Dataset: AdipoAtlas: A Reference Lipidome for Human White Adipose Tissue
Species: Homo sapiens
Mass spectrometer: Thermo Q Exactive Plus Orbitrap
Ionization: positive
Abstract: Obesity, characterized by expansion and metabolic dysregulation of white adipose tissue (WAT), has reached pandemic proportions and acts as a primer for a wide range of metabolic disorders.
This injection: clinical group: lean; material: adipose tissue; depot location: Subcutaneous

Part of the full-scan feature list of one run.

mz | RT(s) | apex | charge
278.204 | 124 | 2.6e6 | 1
322.259 | 125 | 2.7e6 | 1
299.183 | 125 | 1.1e6 | -
249.185 | 125 | 6.7e5 | -
372.066 | 125 | 5.4e5 | -
102.092 | 125 | 2.5e6 | -
119.086 | 126 | 1.1e6 | -
327.008 | 127 | 4.5e6 | 1
331.002 | 127 | 1.3e6 | 1
251.000 | 128 | 6.3e5 | 1
100.076 | 130 | 6.0e6 | -
146.980 | 130 | 4.0e6 | -
119.086 | 130 | 2.0e6 | -
365.277 | 130 | 5.6e5 | -
343.295 | 131 | 1.2e6 | -
118.065 | 131 | 2.2e6 | -
214.085 | 131 | 7.1e5 | -
339.154 | 132 | 8.3e5 | -
311.185 | 133 | 7.5e5 | 1
361.173 | 135 | 1.4e6 | -
119.086 | 137 | 4.9e6 | 1
214.084 | 137 | 7.2e5 | -
274.274 | 137 | 1.6e6 | 1
135.080 | 137 | 1.0e6 | -
172.170 | 138 | 9.3e5 | 1
250.119 | 139 | 5.2e6 | 1
116.053 | 140 | 8.4e5 | -
135.080 | 140 | 9.9e5 | -
149.060 | 141 | 1.2e6 | -
100.076 | 141 | 5.7e6 | -
419.240 | 141 | 5.3e5 | 1
120.089 | 142 | 5.4e5 | -
216.085 | 142 | 4.6e6 | -
141.000 | 143 | 2.8e6 | -
214.084 | 143 | 8.0e5 | -
237.185 | 143 | 5.4e5 | -
135.080 | 145 | 1.6e6 | -
453.167 | 145 | 1.4e6 | 1
462.276 | 145 | 9.8e5 | 1
118.065 | 145 | 2.2e6 | -
281.138 | 145 | 1.9e6 | -
125.986 | 145 | 1.6e6 | -
368.034 | 145 | 5.7e5 | 1
437.193 | 146 | 2.5e6 | 1
116.053 | 146 | 1.1e6 | 1
141.000 | 146 | 2.9e6 | -
256.227 | 148 | 1.0e6 | 1
301.285 | 148 | 5.8e5 | -
227.200 | 150 | 5.7e5 | -
149.060 | 151 | 2.3e6 | -
146.980 | 151 | 3.8e6 | -
337.104 | 152 | 5.9e5 | 1
312.159 | 152 | 1.5e6 | 1
315.123 | 152 | 1.4e6 | 1
332.149 | 152 | 1.0e6 | 1
360.180 | 152 | 5.4e5 | -
245.111 | 154 | 1.2e6 | -
214.084 | 154 | 6.8e5 | -
288.290 | 156 | 1.1e6 | 1
425.316 | 156 | 8.5e5 | -
214.084 | 158 | 7.6e5 | -
219.174 | 159 | 8.9e5 | 1
191.179 | 160 | 1.5e6 | 1
153.127 | 160 | 9.8e5 | 1
135.117 | 160 | 8.5e5 | 1
209.190 | 160 | 1.8e6 | 1
100.076 | 162 | 5.9e6 | -
100.076 | 165 | 5.1e6 | -
358.201 | 165 | 5.2e5 | 1
100.076 | 173 | 5.5e6 | -
332.279 | 173 | 5.3e5 | -
311.126 | 174 | 8.8e5 | 1
461.251 | 177 | 7.3e5 | 1
456.296 | 177 | 5.8e5 | -
100.076 | 178 | 5.6e6 | -
376.306 | 178 | 6.1e5 | -
214.084 | 179 | 7.5e5 | -
100.076 | 180 | 5.6e6 | -
250.129 | 180 | 6.4e5 | -
325.201 | 182 | 1.4e6 | 1
100.076 | 182 | 5.5e6 | -
100.076 | 184 | 5.1e6 | -
100.076 | 185 | 5.6e6 | -
214.084 | 187 | 7.9e5 | -
327.078 | 191 | 1.4e6 | 1
100.076 | 193 | 5.1e6 | -
266.150 | 195 | 1.2e6 | 1
288.253 | 195 | 1.2e6 | -
100.076 | 197 | 5.8e6 | -
310.235 | 197 | 7.0e5 | 1
291.195 | 198 | 1.1e6 | 1
370.295 | 198 | 6.3e5 | 1
118.065 | 199 | 2.3e6 | -
331.188 | 200 | 6.5e5 | -
354.264 | 200 | 5.8e5 | 1
214.084 | 201 | 7.9e5 | -
146.980 | 203 | 3.8e6 | -
100.076 | 205 | 5.5e6 | -
102.092 | 205 | 3.0e6 | 1
244.227 | 207 | 1.9e6 | 1
